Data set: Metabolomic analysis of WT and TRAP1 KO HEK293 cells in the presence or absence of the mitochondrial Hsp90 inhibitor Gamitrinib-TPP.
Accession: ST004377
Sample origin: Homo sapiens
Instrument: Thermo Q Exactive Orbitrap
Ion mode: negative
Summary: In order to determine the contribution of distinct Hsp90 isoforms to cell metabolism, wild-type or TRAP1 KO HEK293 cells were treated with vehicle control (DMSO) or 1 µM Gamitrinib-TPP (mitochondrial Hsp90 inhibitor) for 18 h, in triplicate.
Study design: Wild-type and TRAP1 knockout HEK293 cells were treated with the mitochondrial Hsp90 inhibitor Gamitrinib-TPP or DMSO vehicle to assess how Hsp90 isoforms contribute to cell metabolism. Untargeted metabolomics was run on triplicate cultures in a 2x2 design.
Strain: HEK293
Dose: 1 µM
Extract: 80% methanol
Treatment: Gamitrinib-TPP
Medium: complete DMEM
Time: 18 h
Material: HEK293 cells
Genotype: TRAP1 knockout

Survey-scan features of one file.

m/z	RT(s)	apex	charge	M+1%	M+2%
112.999	714	1.6e6	-	-	-
302.099	714	5.6e5	1	13	-
98.025	714	4.7e5	1	5	-
132.030	715	5.6e7	1	5	1
141.017	715	5.9e6	-	-	-
88.040	715	7.4e5	-	-	-
287.050	716	6.2e5	-	-	-
115.004	716	6.0e5	1	4	-
145.051	716	5.4e5	-	-	-
200.057	717	8.7e5	1	11	-
132.026	717	4.0e5	-	-	-
231.062	719	2.2e6	1	8	2
110.985	719	4.4e5	-	-	-
236.015	719	3.1e5	-	-	-
127.015	720	9.2e5	-	-	-
101.024	720	8.0e5	-	-	-
112.986	720	7.4e5	-	-	-
145.051	720	7.1e5	-	-	-
170.046	720	3.6e5	1	9	-
188.056	721	2.1e7	1	7	1
144.067	722	3.0e5	1	10	-
89.024	724	3.5e6	-	-	-
261.073	724	1.7e6	1	10	2
273.038	724	1.6e6	1	8	2
87.009	724	1.2e6	-	-	-
101.024	724	8.4e5	-	-	-
239.077	725	3.0e7	1	9	2
179.056	725	1.9e7	1	7	1
141.017	725	7.3e6	1	5	1
161.046	725	1.6e6	1	7	-
308.099	725	1.3e6	1	13	3
225.062	725	8.4e5	-	-	-
468.129	725	4.9e5	1	23	-
300.049	725	4.6e5	1	10	-
283.030	725	4.5e5	-	-	-
215.033	726	1.5e7	1	7	33
156.991	726	4.2e5	-	-	-
155.002	728	4.7e6	-	-	-
208.935	729	3.2e6	-	-	-
210.932	729	1.3e6	-	-	-
94.981	729	5.3e5	-	-	-
286.912	729	4.6e5	-	-	-
99.006	729	4.4e5	-	-	-
232.925	729	4.4e5	-	-	-
173.958	729	3.8e5	1	15	-
209.934	729	3.1e5	1	16	42
172.958	730	3.7e6	-	-	-
232.979	730	8.1e5	-	-	-
223.020	730	4.2e5	-	-	-
174.041	737	1.0e8	-	-	-
171.007	737	8.1e5	1	3	-
127.015	738	9.7e5	-	-	-
278.026	738	3.5e5	1	13	-
256.044	739	3.3e5	-	-	-
78.959	741	4.8e5	-	-	-
174.041	742	1.3e8	1	7	1
130.051	742	2.7e6	1	5	-
114.020	742	1.5e6	1	5	-
115.040	742	7.1e5	-	-	-
156.030	742	6.6e5	1	8	-
175.038	742	5.0e5	-	-	-
349.089	742	3.1e5	1	14	-
96.970	744	3.4e6	-	-	-
131.035	745	3.5e5	-	-	-
221.060	747	6.2e6	1	8	4
443.047	747	5.0e5	1	11	-
210.029	748	2.5e7	1	4	1
192.018	748	2.4e6	1	6	-
421.065	748	2.0e6	1	8	3
78.959	748	1.9e6	-	-	-
127.015	748	9.2e5	-	-	-
97.041	748	6.7e5	1	5	-
468.129	748	4.9e5	1	17	-
174.034	748	4.9e5	-	-	-
632.106	748	4.4e5	1	19	-
432.096	748	3.8e5	1	14	-
96.970	749	4.3e6	-	-	-
89.024	749	3.5e6	-	-	-
232.010	749	1.5e6	1	5	-
120.981	749	3.1e5	-	-	-
273.038	749	3.0e5	1	8	-
426.023	753	1.9e6	1	11	3
288.006	753	9.9e5	-	-	-
143.108	753	5.2e5	-	-	-
613.146	754	4.8e5	1	26	-
89.025	755	3.1e6	-	-	-
168.991	755	2.0e6	1	4	-
246.968	755	1.9e6	1	2	3
324.946	755	1.0e6	-	-	-
203.068	755	7.0e5	1	8	-
146.046	755	7.0e5	-	-	-
333.060	755	6.0e5	1	10	-
228.958	755	3.6e5	-	-	-
383.113	755	3.3e5	1	13	-
628.062	755	3.2e5	1	21	-
342.956	755	3.0e5	-	-	-
302.534	757	1.2e6	2	21	-
194.906	757	4.9e5	-	-	-
167.997	757	3.8e5	-	-	-
606.077	758	9.8e6	1	20	5
252.924	758	1.6e6	-	-	-
234.914	758	8.3e5	-	-	-
112.040	758	6.5e5	1	6	-
330.902	758	5.8e5	-	-	-
190.018	758	4.9e5	-	-	-
229.012	758	4.8e5	-	-	-
312.891	758	4.6e5	-	-	-
319.037	758	3.1e5	-	-	-
314.880	759	1.4e6	-	-	-
326.935	759	3.7e5	-	-	-
254.913	760	3.3e6	-	-	-
78.959	760	2.0e6	-	-	-
266.968	760	7.7e5	-	-	-
394.846	760	5.0e5	-	-	-
236.903	760	4.7e5	-	-	-
96.970	762	3.3e7	-	-	-
287.995	762	3.8e5	-	-	-
130.087	762	3.5e5	1	9	-
135.945	763	8.2e5	-	-	-
132.946	764	1.1e6	-	-	-
156.991	766	4.6e5	-	-	-
117.019	767	2.8e6	1	4	-
114.020	767	6.3e5	-	-	-
194.937	767	5.0e5	-	-	-
198.918	767	3.6e5	-	-	-
292.917	767	3.3e5	-	-	-
96.970	768	6.9e7	1	0	1
78.959	768	4.2e6	-	-	-
390.901	768	2.2e6	-	-	-
132.946	768	1.1e6	-	-	-
166.994	768	1.1e6	-	-	-
147.030	768	8.6e5	1	7	-
610.805	768	7.5e5	1	6	-
488.878	768	5.4e5	-	-	-
194.946	769	7.4e7	1	0	2
176.936	769	2.5e7	-	-	-
292.924	769	1.9e7	1	1	3
174.947	769	4.0e6	-	-	-
512.823	769	2.2e6	1	6	5
414.846	769	1.4e6	1	7	3
216.928	769	1.3e6	-	-	-
314.906	769	1.3e6	-	-	-
134.943	769	4.1e5	-	-	-
178.940	769	3.8e5	-	-	-
158.925	769	3.3e5	-	-	-
178.973	771	1.7e6	-	-	-
88.004	771	1.3e6	-	-	-
412.882	771	1.2e6	-	-	-
96.966	771	5.0e5	-	-	-
510.859	771	3.6e5	-	-	-
141.017	772	3.5e6	-	-	-
112.986	773	7.2e5	-	-	-
196.895	775	1.1e6	-	-	-
119.035	776	4.2e6	-	-	-
259.022	779	1.3e6	-	-	-
357.000	779	6.3e5	-	-	-
92.975	781	3.5e5	-	-	-
89.024	784	3.3e6	-	-	-
114.020	786	6.6e5	-	-	-
334.880	789	1.9e6	-	-	-
145.014	792	4.5e6	1	5	-
101.024	792	1.3e6	-	-	-
394.846	793	4.8e5	-	-	-
96.970	795	2.4e7	-	-	-
143.108	798	5.0e5	-	-	-
184.002	799	3.0e5	-	-	-
141.017	803	4.3e6	-	-	-
230.991	803	5.6e5	1	5	-
133.014	805	3.4e7	1	5	1
115.004	805	1.6e6	-	-	-
272.948	805	3.3e5	-	-	-
168.991	807	5.4e5	-	-	-
316.954	808	3.4e5	-	-	-
115.004	810	1.6e6	1	5	-
236.988	811	3.6e5	-	-	-
89.024	814	3.2e6	-	-	-
565.050	815	4.2e6	1	17	5
263.475	815	1.6e6	2	22	-
357.000	815	6.3e5	-	-	-
98.025	815	4.4e5	-	-	-
505.989	816	1.3e7	1	11	3
259.022	816	1.9e6	1	6	3
426.023	816	1.9e6	1	11	3
293.486	816	8.7e5	2	25	-
217.003	816	5.7e5	1	7	-
625.955	816	4.3e5	1	12	-
587.982	817	5.2e5	1	29	17
603.969	817	4.5e5	1	14	6
252.491	819	4.3e5	-	-	-
527.971	820	4.1e5	1	12	-
254.913	821	4.5e6	-	-	-
236.903	821	6.4e5	-	-	-
314.880	824	2.4e6	-	-	-
374.847	824	5.6e5	1	16	9
392.858	824	3.4e5	1	16	-
332.891	824	3.3e5	-	-	-
402.995	826	2.2e6	1	9	-
135.945	828	1.1e6	-	-	-
137.941	828	4.0e5	-	-	-
141.017	829	4.3e6	-	-	-
96.970	832	7.7e6	-	-	-
175.036	833	3.2e6	1	6	6
132.030	833	1.2e6	1	4	-
175.947	836	3.0e5	-	-	-
312.891	837	1.0e6	-	-	-
152.986	837	8.3e5	1	4	5
348.912	837	4.6e5	1	19	-
174.947	838	5.7e6	-	-	-
141.017	838	4.6e6	-	-	-
89.025	838	3.2e6	-	-	-
252.925	838	2.9e6	-	-	-
234.914	838	1.5e6	-	-	-
330.902	838	1.0e6	1	17	9
246.062	838	4.6e5	1	11	-
253.924	838	3.2e5	1	22	-
272.000	839	1.7e6	1	7	5
611.151	845	2.1e6	1	25	9
305.069	846	1.7e6	2	23	-
184.986	849	1.1e7	1	3	2
89.025	849	3.1e6	-	-	-
262.963	849	1.4e6	-	-	-
226.942	850	1.1e6	1	2	3
340.941	850	7.4e5	1	10	5
288.960	850	4.5e5	-	-	-
244.953	850	4.4e5	-	-	-
366.937	850	4.1e5	1	13	-
96.970	854	5.4e6	-	-	-
141.017	856	4.7e6	-	-	-
489.077	858	8.9e5	1	16	5
440.133	858	3.4e5	1	21	-
401.061	862	2.9e6	1	13	3
443.017	862	4.8e5	1	16	16
303.084	863	1.3e7	1	12	2
96.970	863	4.9e6	-	-	-
285.073	863	2.2e6	1	11	2
461.028	863	5.1e5	1	16	-
96.970	871	4.4e6	-	-	-
261.073	871	2.5e6	1	10	1
96.960	871	2.1e6	-	-	-
168.981	871	7.2e5	-	-	-
247.057	874	9.4e5	1	9	-
401.051	874	3.7e5	1	14	-
89.025	875	3.0e6	-	-	-
244.953	879	1.7e6	1	2	4
88.988	879	1.1e6	-	-	-
322.930	879	4.3e5	1	10	-
166.975	880	4.3e6	1	3	-
264.943	884	3.1e6	1	3	4
89.025	884	3.1e6	-	-	-
78.959	884	1.0e6	-	-	-
194.937	884	9.7e5	-	-	-
196.923	884	4.4e5	-	-	-
176.927	884	4.3e5	-	-	-
216.910	884	4.2e5	-	-	-
216.919	884	3.2e5	-	-	-
96.960	885	9.2e6	-	-	-
194.928	885	4.5e6	-	-	-
98.956	885	4.5e5	-	-	-
174.938	887	2.9e6	-	-	-
272.915	887	3.2e5	-	-	-
254.904	887	3.0e5	-	-	-
482.962	889	2.5e6	1	10	4
402.995	889	7.4e5	1	10	-
251.962	889	3.3e5	2	24	-
281.973	889	3.0e5	2	25	-
270.926	891	2.1e6	-	-	-
252.915	891	9.7e5	-	-	-
138.971	892	8.2e5	-	-	-
348.903	892	7.6e5	1	16	14
254.914	899	7.8e5	-	-	-
135.945	899	6.0e5	-	-	-
314.880	899	3.4e5	-	-	-
174.947	900	4.3e6	-	-	-
96.970	902	3.9e6	-	-	-
423.126	905	3.9e5	1	17	-
372.971	906	9.0e5	1	13	-
481.978	906	7.3e5	1	11	4
89.025	910	3.1e6	-	-	-
141.017	912	4.9e6	-	-	-
111.009	913	1.0e6	1	6	-
294.994	913	6.1e5	1	6	3
191.020	914	3.8e7	1	7	1
129.019	914	5.5e5	1	7	-
173.009	916	1.1e6	1	7	-
338.989	917	3.4e5	1	8	-
96.970	920	3.3e6	-	-	-
89.025	925	3.1e6	-	-	-
141.017	929	5.2e6	-	-	-
96.970	931	3.0e6	-	-	-
141.017	935	5.3e6	-	-	-
422.088	935	3.8e5	1	15	-
304.079	937	7.0e5	1	11	-
306.077	941	3.1e5	-	-	-
141.017	945	5.4e6	-	-	-
96.970	946	3.0e6	-	-	-
89.025	950	3.1e6	-	-	-
234.914	950	1.1e6	-	-	-
252.924	951	2.5e6	-	-	-
330.902	951	8.9e5	1	15	11
101.024	951	7.6e5	-	-	-
348.912	951	3.7e5	1	16	12
312.891	952	7.6e5	-	-	-
521.984	952	5.4e5	1	12	-
141.017	963	5.4e6	-	-	-
196.895	963	3.0e5	-	-	-
89.025	964	3.1e6	-	-	-
248.024	976	1.7e6	1	9	5
204.034	976	7.0e5	-	-	-
319.064	984	9.1e5	1	10	2
145.098	987	3.7e6	1	7	-
227.102	988	3.6e5	1	11	-
89.025	991	3.1e6	-	-	-
154.948	993	3.6e5	-	-	-
166.994	995	9.3e5	-	-	-
154.948	1014	3.6e5	-	-	-
232.925	1016	5.8e5	-	-	-
89.025	1021	3.0e6	-	-	-
255.108	1021	3.3e5	1	9	-
173.104	1023	2.3e6	1	7	-
208.935	1023	1.2e6	-	-	-
210.932	1025	4.6e5	-	-	-
174.955	1029	3.2e5	-	-	-
114.020	1030	6.3e5	-	-	-
127.015	1031	9.5e5	-	-	-
89.025	1039	3.3e6	-	-	-
75.009	1041	6.1e5	-	-	-
87.020	1041	5.0e5	-	-	-
89.025	1046	3.1e6	-	-	-
320.063	1047	1.3e7	1	13	2
302.052	1047	3.3e6	1	13	2
342.045	1050	6.2e5	1	10	-
87.009	1055	1.2e6	-	-	-
141.017	1060	6.0e6	-	-	-
112.937	1068	4.2e5	-	-	-
89.025	1071	3.1e6	-	-	-
127.015	1072	9.2e5	-	-	-
330.902	1072	3.2e5	1	16	-
89.025	1079	3.0e6	-	-	-
141.017	1083	5.8e6	-	-	-
89.025	1084	3.2e6	-	-	-
166.994	1084	9.1e5	-	-	-
154.948	1089	3.1e5	-	-	-
194.906	1091	8.7e6	-	-	-
272.884	1091	2.2e6	-	-	-
195.906	1091	1.5e6	1	8	3
192.912	1091	4.4e5	-	-	-
350.861	1091	4.1e5	1	26	14
273.883	1091	4.0e5	-	-	-
116.929	1092	1.9e6	-	-	-
196.904	1092	3.6e5	-	-	-
166.994	1095	9.1e5	-	-	-
101.025	1101	7.5e5	-	-	-
89.025	1102	3.3e6	-	-	-
127.015	1102	9.3e5	-	-	-
121.031	1102	5.1e5	-	-	-
135.945	1110	5.0e5	-	-	-
89.025	1112	3.2e6	-	-	-
406.903	1112	6.6e5	-	-	-
141.017	1113	6.0e6	-	-	-
154.948	1113	3.4e5	-	-	-
89.025	1114	3.0e6	-	-	-
173.958	1122	4.7e5	-	-	-
172.958	1124	4.6e6	-	-	-
154.948	1124	3.4e5	-	-	-
223.020	1130	3.3e5	-	-	-
89.025	1132	3.0e6	-	-	-
232.979	1133	1.0e6	-	-	-
99.006	1136	5.0e5	-	-	-
154.948	1136	3.3e5	-	-	-
179.014	1137	7.5e5	-	-	-
141.017	1249	1.2e6	1	4	1
146.966	1249	5.3e5	-	-	-
155.002	1249	4.7e5	-	-	-
384.972	1258	5.8e5	1	7	-
255.233	1258	3.0e5	1	17	-
141.017	1276	8.3e5	-	-	-
255.233	1277	3.6e5	1	18	-
283.265	1277	3.3e5	1	18	-
155.002	1278	3.7e5	-	-	-
96.970	1278	3.1e5	-	-	-
83.025	1278	3.0e5	-	-	-
172.958	1285	3.5e5	-	-	-
75.009	1287	8.3e5	1	4	2
117.019	1287	7.9e5	1	4	15
133.014	1287	6.8e5	1	4	18
83.025	1287	5.3e5	-	-	-
98.025	1287	5.1e5	-	-	-
125.036	1287	4.2e5	1	5	-
134.036	1287	4.2e5	1	7	-
128.035	1287	3.9e5	1	8	-
137.036	1287	3.8e5	1	7	-
136.052	1287	3.3e5	-	-	-
114.020	1288	5.3e5	1	4	-
111.020	1288	4.8e5	-	-	-
72.993	1288	4.2e5	-	-	-
75.009	1289	1.4e6	1	3	1
109.041	1289	5.9e5	-	-	-
103.004	1289	4.3e5	-	-	-
90.010	1289	3.5e5	-	-	-
165.986	1290	4.3e6	-	-	-
